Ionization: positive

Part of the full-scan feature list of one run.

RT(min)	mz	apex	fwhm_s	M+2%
13.33	287.892	3.0e0	5	-
13.34	536.165	7.8e0	4	-
13.34	282.921	6.1e0	4	-
13.34	140.998	3.4e1	15	-
13.34	186.979	3.0e1	5	-
13.34	641.113	8.1e0	4	-
13.35	112.517	2.3e1	3	-
13.36	141.965	3.4e1	5	-
13.36	141.991	3.0e1	5	-
13.36	505.253	2.8e1	11	-
13.36	483.273	2.2e1	4	-
13.36	466.281	1.5e1	5	-
13.36	272.885	8.1e0	3	-
13.37	101.067	1.1e1	4	-
13.37	242.896	6.1e0	5	-
13.37	102.038	4.1e0	4	-
13.38	146.985	6.9e0	6	-
13.38	455.982	2.0e0	7	-
13.39	141.958	2.5e1	7	-
13.39	337.279	2.1e1	11	-
13.39	140.953	9.3e0	5	-
13.40	141.986	3.4e1	11	-
13.41	158.964	3.6e1	3	-
13.41	166.987	6.1e0	12	-
13.42	100.018	1.4e1	4	-
13.42	178.993	8.7e0	5	-
13.42	129.956	2.0e0	3	-
13.43	165.990	1.7e1	6	-
13.43	302.983	1.6e1	13	-
13.44	144.983	1.3e1	5	-
13.45	111.870	4.1e0	5	-
13.45	101.073	1.6e1	13	-
13.45	271.096	8.1e0	5	-
13.45	109.517	5.1e0	5	-
13.46	145.957	2.7e1	4	-
13.47	295.899	6.4e0	4	-
13.47	108.964	5.8e0	8	-
13.47	231.946	4.1e0	4	-
13.47	293.895	4.1e0	3	-
13.48	447.260	3.6e1	14	-
13.49	115.967	2.7e1	8	-
13.49	113.963	2.5e1	8	-
13.49	483.281	2.1e1	4	-
13.49	131.532	2.0e0	4	-
13.50	224.996	7.1e0	8	-
13.50	153.127	3.0e0	4	-
13.51	465.260	3.7e1	4	-
13.51	540.187	6.7e0	6	-
13.52	102.505	3.0e0	4	-
13.53	154.967	1.1e1	4	-
13.53	102.094	3.2e0	6	-
13.54	117.961	9.1e0	4	-
13.54	112.969	6.1e0	5	-
13.54	101.965	5.1e0	4	-
13.54	421.352	4.1e0	5	-
13.55	223.989	2.5e1	3	-
13.55	158.965	2.5e1	3	-
13.55	291.887	5.1e0	6	-
13.56	114.017	1.0e1	19	-
13.56	108.022	4.1e0	4	-
13.56	174.975	3.0e0	3	-
13.56	149.023	5.1e0	5	-
13.56	179.986	3.0e0	3	-
13.57	100.389	2.0e0	4	-
13.57	619.427	2.0e0	3	-
13.57	711.197	2.0e0	4	-
13.58	102.128	6.1e0	7	-
13.59	101.009	7.1e0	4	-
13.59	159.977	5.1e0	7	-
13.60	108.963	5.1e0	6	-
13.60	113.105	4.2e0	4	-
13.61	182.968	3.6e1	8	-
13.61	138.975	9.1e0	5	-
13.61	124.962	4.1e0	6	-
13.61	622.609	4.1e0	3	-
13.61	263.241	3.0e0	5	-
13.62	447.256	3.1e1	2	-
13.62	125.966	7.8e0	5	-
13.62	146.984	7.1e0	4	-
13.62	142.992	2.1e1	7	-
13.63	241.889	2.8e1	7	-
13.63	290.609	1.4e1	6	-
13.64	113.969	2.2e1	12	-
13.64	111.980	5.1e0	6	-
13.64	336.326	4.1e0	6	-
13.65	101.507	1.4e1	5	-
13.66	186.979	3.4e1	4	-
13.66	483.267	1.5e1	4	-
13.66	878.649	4.1e0	4	-
13.67	115.969	2.9e1	8	-
13.67	158.967	2.8e1	13	-
13.67	313.265	5.1e0	5	-
13.68	119.962	2.0e0	3	-
13.69	141.959	3.4e1	9	-
13.69	447.252	3.0e1	6	-
13.69	156.996	1.1e1	4	-
13.69	302.988	8.1e0	4	-
13.70	537.199	1.3e1	4	-
13.70	128.952	1.0e1	2	-
13.71	101.510	1.4e1	5	-
13.71	112.092	6.1e0	6	-
13.72	243.892	3.5e1	6	-
13.72	101.012	1.3e1	10	-
13.72	505.257	1.9e1	3	-
13.72	178.995	9.8e0	3	-
13.73	102.131	8.1e0	7	-
13.74	245.888	2.3e1	4	-
13.74	112.970	8.1e0	2	-
13.75	140.997	3.6e1	15	-
13.76	125.971	1.1e1	4	-
13.76	100.957	9.6e0	5	-
13.76	128.962	9.1e0	4	-
13.77	101.071	1.9e1	5	-
13.78	290.618	1.3e1	4	-
13.78	140.955	7.1e0	3	-
13.79	113.965	2.1e1	13	-
13.79	165.994	1.8e1	7	-
13.79	149.030	6.1e0	5	-
13.79	285.922	5.1e0	5	-
13.81	142.997	2.1e1	5	-
13.81	137.968	1.4e1	6	-
13.81	539.200	1.2e1	5	-
13.81	140.470	4.1e0	3	-
13.82	114.016	6.1e0	5	-
13.82	102.512	3.0e0	3	-
13.83	465.266	1.8e1	3	-
13.83	466.420	5.1e0	6	-
13.83	145.960	2.3e1	4	-
13.83	245.886	1.9e1	3	-
13.83	100.960	6.1e0	6	-
13.83	124.962	5.1e0	4	-
13.84	526.441	8.5e0	9	-
13.84	313.908	6.1e0	3	-
13.85	153.961	8.6e0	5	-
13.85	102.131	7.1e0	4	-
13.85	114.012	6.1e0	3	-
13.86	223.992	2.5e1	7	-
13.86	100.013	2.0e1	20	-
13.87	215.894	5.1e0	5	-
13.88	185.991	4.1e0	4	-
13.89	182.968	3.1e1	3	-
13.89	115.965	3.0e1	7	-
13.89	452.418	9.9e0	4	-
13.89	597.484	2.0e0	7	-
13.89	284.920	2.5e1	9	-
13.89	115.970	2.0e1	7	-
13.89	158.968	1.9e1	4	-
13.90	300.909	4.4e0	2	-
13.91	101.509	1.5e1	17	-
13.91	165.990	1.5e1	3	-
13.91	286.910	1.2e1	5	-
13.91	156.996	1.1e1	12	-
13.91	707.481	1.1e1	2	-
13.92	145.962	2.1e1	4	-
13.92	157.033	2.0e0	5	-
13.93	146.982	7.9e0	6	-
13.93	647.620	4.1e0	3	-
13.93	111.916	3.6e0	3	-
13.94	126.980	6.1e0	5	-
13.94	109.521	3.0e0	4	-
13.94	101.074	1.6e1	6	-
13.94	100.957	6.3e0	4	-
13.94	157.998	4.1e0	4	-
13.95	112.519	3.5e1	23	-
13.95	117.965	8.1e0	5	-
13.95	540.556	4.1e0	3	-
13.95	350.299	2.0e0	6	-
13.96	223.989	2.5e1	5	-
13.96	338.341	7.1e0	5	-
13.97	130.968	6.1e0	5	-
13.98	223.993	3.3e1	6	-
13.98	115.969	2.7e1	6	-
13.98	377.321	4.1e0	5	-
13.98	259.897	3.0e0	5	-
13.99	102.127	1.1e1	4	-
13.99	790.562	5.1e0	5	-
14.00	553.453	5.1e0	3	-
14.00	374.811	3.0e0	3	-
14.01	487.355	1.3e1	3	-
14.01	489.333	3.0e0	4	-
14.02	141.959	2.5e1	4	-
14.02	101.009	1.5e1	5	-
14.02	438.406	8.1e0	3	-
14.03	614.480	1.1e1	4	-
14.03	538.525	7.5e0	4	-
14.04	117.975	7.3e0	5	-
14.05	100.014	1.6e1	4	-
14.05	494.485	4.1e0	5	-
14.05	111.115	3.0e0	4	-
14.05	526.431	6.4e0	4	-
14.06	790.594	5.1e0	6	-
14.07	751.508	1.1e1	3	-
14.07	185.997	8.1e0	4	-
14.07	100.961	6.2e0	6	-
14.08	158.967	2.6e1	4	-
14.10	447.260	2.6e1	4	-
14.10	286.913	1.3e1	6	-
14.11	284.918	2.3e1	4	-
14.11	165.992	1.3e1	5	-
14.11	128.953	8.1e0	5	-
